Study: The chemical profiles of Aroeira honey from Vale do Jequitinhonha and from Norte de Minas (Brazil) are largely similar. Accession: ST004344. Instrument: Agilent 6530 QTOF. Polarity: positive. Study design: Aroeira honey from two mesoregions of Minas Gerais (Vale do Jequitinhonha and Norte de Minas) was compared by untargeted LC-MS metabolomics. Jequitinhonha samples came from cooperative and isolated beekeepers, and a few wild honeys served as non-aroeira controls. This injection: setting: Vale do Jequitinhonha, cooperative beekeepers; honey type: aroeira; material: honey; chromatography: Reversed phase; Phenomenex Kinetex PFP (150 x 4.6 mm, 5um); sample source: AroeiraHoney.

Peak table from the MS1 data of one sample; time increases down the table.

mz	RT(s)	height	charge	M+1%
439.187	618	1.8e3	1	33
308.112	618	1.5e3	-	-
309.099	618	1.3e3	-	-
135.117	618	1.3e3	-	-
399.222	618	1.2e3	-	-
147.117	618	1.1e3	-	-
135.080	618	9.8e2	-	-
297.097	618	9.8e2	-	-
262.106	618	9.6e2	-	-
167.106	618	9.3e2	-	-
299.155	618	9.2e2	-	-
475.211	618	8.8e2	-	-
349.101	618	2.8e3	-	-
189.128	618	2.3e3	-	-
161.132	618	1.6e3	-	-
382.150	618	1.2e3	-	-
227.107	619	1.9e3	-	-
333.160	619	1.8e3	-	-
258.113	619	1.5e3	-	-
197.071	619	1.4e3	-	-
136.114	619	1.4e3	-	-
347.167	619	1.0e3	-	-
270.113	619	2.6e3	-	-
289.127	619	1.5e3	-	-
372.081	619	1.0e3	-	-
201.124	620	1.7e3	-	-
378.094	620	1.3e3	-	-
367.128	620	2.4e3	-	-
138.964	620	9.8e2	-	-
127.039	620	8.8e2	-	-
109.074	621	1.3e3	-	-
217.105	621	1.1e3	-	-
245.079	621	1.0e3	-	-
110.070	621	1.3e3	-	-
363.115	621	1.2e3	-	-
359.230	621	8.7e2	-	-
195.094	622	2.0e3	-	-
213.104	622	2.0e3	-	-
339.131	622	1.1e3	-	-
163.075	622	9.3e2	-	-
122.052	622	9.0e2	-	-
329.173	623	2.0e3	-	-
227.111	623	1.5e3	-	-
111.087	623	1.2e3	-	-
391.285	623	1.4e3	-	-
137.964	623	1.4e3	-	-
127.073	623	1.2e3	-	-
105.034	623	1.1e3	-	-
151.033	624	9.3e2	-	-
349.189	624	8.9e2	-	-
150.123	624	1.1e3	-	-
266.117	625	1.5e3	-	-
321.095	625	1.2e3	-	-
285.224	625	1.2e3	-	-
273.181	625	1.0e3	-	-
194.119	625	8.7e2	-	-
119.087	625	2.0e3	-	-
185.072	625	1.7e3	-	-
520.334	625	1.5e3	-	-
207.101	625	1.4e3	-	-
149.115	625	1.2e3	-	-
441.802	626	1.5e3	-	-
310.122	626	1.3e3	-	-
388.131	626	1.3e3	-	-
297.242	626	1.6e3	-	-
503.306	626	1.4e3	-	-
303.145	626	1.3e3	-	-
353.115	626	1.2e3	-	-
311.019	626	8.6e2	-	-
124.992	627	1.5e3	-	-
365.108	627	1.3e3	-	-
186.151	627	9.9e2	-	-
407.225	627	9.5e2	-	-
110.072	627	9.4e2	-	-
497.194	627	9.0e2	-	-
195.034	627	2.3e3	-	-
287.111	627	2.1e3	-	-
312.164	627	1.3e3	-	-
211.005	627	1.1e3	-	-
179.058	627	9.9e2	-	-
163.038	627	8.9e2	-	-
123.117	628	2.8e3	-	-
351.171	628	2.3e3	1	35
197.069	628	2.1e3	-	-
371.154	628	1.4e3	-	-
207.032	628	1.0e3	-	-
139.006	628	9.5e2	-	-
446.797	628	9.5e2	-	-
131.085	628	8.8e2	-	-
200.060	628	2.0e3	-	-
393.108	628	1.9e3	-	-
229.016	628	1.7e3	-	-
197.074	628	1.5e3	-	-
219.060	628	1.5e3	-	-
356.185	628	1.4e3	-	-
293.100	628	1.4e3	-	-
273.100	628	1.4e3	-	-
328.143	628	9.9e2	-	-
225.147	628	9.4e2	-	-
330.133	628	9.4e2	-	-
265.026	629	1.4e3	-	-
111.091	629	1.3e3	-	-
167.060	629	1.1e3	-	-
371.158	629	1.1e3	-	-
116.930	629	1.3e3	-	-
138.091	630	1.9e3	-	-
109.103	630	1.4e3	-	-
305.154	630	1.4e3	-	-
455.180	630	1.2e3	-	-
136.111	630	1.2e3	-	-
374.197	630	9.9e2	-	-
315.157	630	1.5e3	1	31
149.095	630	1.4e3	-	-
539.268	630	1.0e3	-	-
120.908	630	9.3e2	-	-
377.213	631	1.1e3	-	-
209.153	631	1.1e3	-	-
111.085	631	9.1e2	-	-
243.942	631	8.8e2	-	-
223.094	631	8.7e2	-	-
335.102	632	2.2e3	-	-
122.131	632	1.2e3	-	-
355.133	632	1.4e3	-	-
249.147	632	1.2e3	-	-
348.085	632	1.1e3	-	-
132.102	632	1.1e3	-	-
245.082	632	9.7e2	-	-
125.096	632	9.3e2	-	-
352.093	632	9.0e2	-	-
323.138	633	1.3e3	-	-
119.085	633	1.0e3	-	-
167.036	633	1.5e3	-	-
477.202	633	1.2e3	-	-
197.050	634	2.4e3	-	-
139.076	634	1.0e3	-	-
126.949	634	9.6e2	-	-
153.135	634	9.1e2	-	-
308.087	634	8.9e2	-	-
179.143	634	2.6e3	-	-
155.071	634	1.3e3	-	-
241.138	634	9.8e2	-	-
217.107	635	2.8e3	-	-
303.177	635	2.0e3	-	-
281.093	635	1.7e3	-	-
186.149	635	1.3e3	-	-
144.101	635	9.6e2	-	-
111.044	635	1.6e3	-	-
215.127	635	9.5e2	-	-
446.795	636	1.1e3	-	-
279.164	636	1.3e3	-	-
339.135	637	3.0e3	-	-
261.125	637	2.1e3	-	-
234.149	637	1.3e3	-	-
240.993	637	1.7e3	-	-
363.122	637	1.4e3	-	-
225.015	637	9.5e2	-	-
105.033	637	9.3e2	-	-
355.104	638	3.4e3	-	-
347.121	638	2.7e3	-	-
251.126	638	2.2e3	-	-
165.054	638	1.6e3	-	-
177.020	638	1.4e3	-	-
348.118	638	1.1e3	-	-
207.030	638	9.7e2	-	-
133.101	638	9.7e2	-	-
181.076	638	9.6e2	-	-
137.098	638	9.3e2	-	-
233.136	638	9.0e2	-	-
251.088	638	8.7e2	-	-
109.068	638	3.0e3	-	-
371.126	638	2.1e3	-	-
460.276	638	1.9e3	-	-
177.024	638	1.2e3	-	-
340.165	638	1.2e3	-	-
150.091	638	1.1e3	-	-
289.129	638	9.2e2	-	-
167.031	638	9.0e2	-	-
116.932	639	1.2e3	-	-
517.228	639	1.2e3	-	-
256.966	639	9.8e2	-	-
265.106	639	8.8e2	-	-
292.147	639	8.7e2	-	-
388.127	639	1.1e3	-	-
446.802	639	1.0e3	-	-
113.061	640	8.8e2	-	-
347.168	640	8.7e2	-	-
456.183	640	1.4e3	-	-
303.179	640	1.1e3	-	-
267.114	640	1.0e3	-	-
268.063	640	9.8e2	-	-
369.063	640	8.9e2	-	-
209.115	641	2.6e3	-	-
315.152	641	1.7e3	-	-
217.108	641	1.4e3	-	-
263.091	641	8.9e2	-	-
361.150	641	1.1e3	-	-
353.301	641	1.1e3	-	-
132.101	641	9.9e2	-	-
383.127	642	2.2e3	-	-
333.006	642	1.2e3	-	-
105.034	642	1.0e3	-	-
137.095	642	9.5e2	-	-
151.110	642	9.2e2	-	-
479.209	642	8.9e2	-	-
297.240	642	1.9e3	-	-
564.360	642	1.6e3	-	-
369.145	642	1.6e3	-	-
308.091	642	1.2e3	-	-
547.332	642	1.0e3	-	-
147.081	642	1.0e3	-	-
216.980	642	9.8e2	-	-
219.060	643	3.1e3	-	-
151.075	643	3.1e3	-	-
431.102	643	3.0e3	-	-
220.097	643	2.9e3	-	-
223.007	643	2.8e3	1	25
281.034	643	2.6e3	-	-
123.080	643	2.2e3	-	-
174.092	643	1.8e3	-	-
134.071	643	1.4e3	-	-
135.080	643	1.4e3	-	-
119.050	643	1.4e3	-	-
333.002	643	1.4e3	-	-
114.092	643	1.3e3	-	-
190.052	643	1.1e3	-	-
261.045	643	9.7e2	-	-
353.151	643	9.0e2	-	-
161.060	643	2.3e3	-	-
265.056	643	2.0e3	-	-
348.123	643	1.3e3	-	-
245.078	643	1.2e3	-	-
350.108	643	1.0e3	-	-
339.137	643	9.4e2	-	-
296.152	643	9.3e2	-	-
442.802	643	9.2e2	-	-
315.148	644	1.4e3	-	-
189.064	644	1.2e3	-	-
165.092	644	1.0e3	-	-
111.092	644	1.0e3	-	-
148.077	644	8.8e2	-	-
109.028	644	1.3e3	-	-
201.123	645	1.4e3	-	-
215.127	645	9.8e2	-	-
313.173	645	9.7e2	-	-
283.109	645	2.1e3	-	-
317.120	645	1.3e3	-	-
170.997	645	1.2e3	-	-
371.166	645	1.2e3	-	-
289.123	645	9.6e2	-	-
307.068	645	9.5e2	-	-
107.050	645	9.1e2	-	-
363.132	646	3.0e3	1	26
158.060	646	2.6e3	-	-
176.070	646	1.8e3	-	-
401.161	646	1.7e3	1	41
223.095	646	1.5e3	-	-
150.122	646	1.2e3	-	-
473.829	646	8.9e2	-	-
118.065	646	2.8e3	-	-
285.128	646	1.1e3	-	-
227.136	646	9.1e2	-	-
324.143	646	8.9e2	-	-
145.075	647	1.7e3	-	-
371.127	647	1.3e3	-	-
305.153	647	1.2e3	-	-
104.107	647	1.0e3	-	-
159.085	647	9.1e2	-	-
165.055	647	2.3e3	-	-
149.061	647	1.9e3	-	-
346.127	647	1.1e3	-	-
162.113	647	1.1e3	-	-
477.824	647	1.1e3	-	-
369.057	647	9.1e2	-	-
349.182	647	8.8e2	-	-
303.143	648	1.5e3	-	-
158.096	648	1.1e3	-	-
279.159	648	1.3e3	-	-
244.124	648	1.3e3	-	-
361.143	648	1.0e3	-	-
179.070	649	1.8e3	-	-
150.091	649	2.1e3	-	-
213.044	649	1.2e3	-	-
382.145	649	9.2e2	-	-
233.138	649	9.1e2	-	-
271.116	650	2.6e3	-	-
105.070	650	2.3e3	-	-
205.120	650	1.8e3	-	-
245.078	650	1.2e3	-	-
271.151	650	1.1e3	-	-
153.135	650	1.0e3	-	-
144.102	650	9.2e2	-	-
245.115	651	2.7e3	-	-
209.114	651	1.3e3	-	-
307.083	651	1.2e3	-	-
163.114	651	1.1e3	-	-
308.090	651	1.1e3	-	-
119.086	651	9.8e2	-	-
204.888	651	9.6e2	-	-
177.126	651	9.4e2	-	-
149.058	651	2.2e3	-	-
400.216	651	1.7e3	-	-
165.092	651	1.6e3	-	-
111.084	651	1.5e3	-	-
122.055	651	1.3e3	-	-
146.061	651	1.2e3	-	-
139.074	651	1.0e3	-	-
305.162	651	1.0e3	-	-
114.093	651	1.0e3	-	-
268.064	651	8.7e2	-	-
121.101	652	1.2e3	-	-
352.098	652	9.1e2	-	-
273.096	652	8.9e2	-	-
335.100	652	2.6e3	-	-
391.284	652	1.5e3	-	-
217.105	652	1.4e3	-	-
261.125	653	1.9e3	-	-
303.147	653	1.3e3	-	-
349.187	653	1.3e3	-	-
365.119	653	2.8e3	-	-
265.105	653	1.5e3	-	-
257.071	653	1.2e3	-	-
289.127	653	1.1e3	-	-
311.142	653	9.5e2	-	-
352.214	654	2.1e3	-	-
305.157	654	1.3e3	-	-
382.151	654	1.1e3	-	-
165.056	654	9.4e2	-	-
334.160	654	9.4e2	-	-
153.091	654	8.9e2	-	-
355.173	654	1.6e3	-	-
175.005	654	1.4e3	-	-
275.140	654	9.8e2	-	-
253.105	655	1.8e3	-	-
348.121	655	1.2e3	-	-
132.101	655	1.0e3	-	-
439.188	655	9.7e2	-	-
347.203	655	3.1e3	-	-
315.159	655	1.8e3	-	-
261.130	655	1.5e3	-	-
186.147	655	1.4e3	-	-
150.125	655	1.4e3	-	-
504.303	655	9.7e2	-	-
128.951	656	1.9e3	-	-
109.076	656	1.8e3	-	-
427.101	656	1.5e3	-	-
217.050	656	1.1e3	-	-
269.067	656	9.2e2	-	-
591.358	656	8.6e2	-	-
167.107	657	9.6e2	-	-
293.129	657	2.5e3	1	29
318.162	657	2.1e3	-	-
273.220	657	1.0e3	-	-
385.146	657	1.0e3	-	-
213.045	657	9.8e2	-	-
456.181	658	9.7e2	-	-
263.127	658	2.4e3	-	-
267.117	658	8.9e2	-	-
239.125	658	8.9e2	-	-
149.060	659	1.8e3	-	-
159.083	659	1.3e3	-	-
149.095	659	1.0e3	-	-
313.179	659	9.7e2	-	-
147.080	659	9.6e2	-	-
203.108	659	8.9e2	-	-
319.087	659	2.2e3	-	-
315.155	659	2.1e3	-	-
187.086	659	1.4e3	-	-
167.033	659	1.0e3	-	-
198.123	659	8.9e2	-	-
453.342	659	8.7e2	-	-
207.031	660	1.7e3	-	-
371.166	660	1.1e3	-	-
256.111	660	9.8e2	-	-
121.098	660	9.6e2	-	-
166.094	660	9.0e2	-	-
122.129	660	1.1e3	-	-
243.942	660	9.4e2	-	-
144.102	660	9.4e2	-	-
321.129	661	2.1e3	-	-
349.184	661	1.4e3	-	-
147.116	661	1.1e3	-	-
475.328	661	1.1e3	-	-
355.173	661	2.4e3	1	24
110.071	661	1.3e3	-	-
350.104	661	1.2e3	-	-
111.091	661	9.6e2	-	-
217.048	661	9.3e2	-	-
207.135	661	9.2e2	-	-
188.071	661	9.0e2	-	-
333.153	662	2.9e3	-	-
161.060	662	1.7e3	-	-
209.113	662	1.1e3	-	-
133.064	662	1.0e3	-	-
289.126	662	1.0e3	-	-
189.128	662	1.0e3	-	-
129.102	662	2.2e3	-	-
350.101	662	9.2e2	-	-
347.203	663	1.3e3	-	-
134.893	663	1.2e3	-	-
150.126	663	1.1e3	-	-
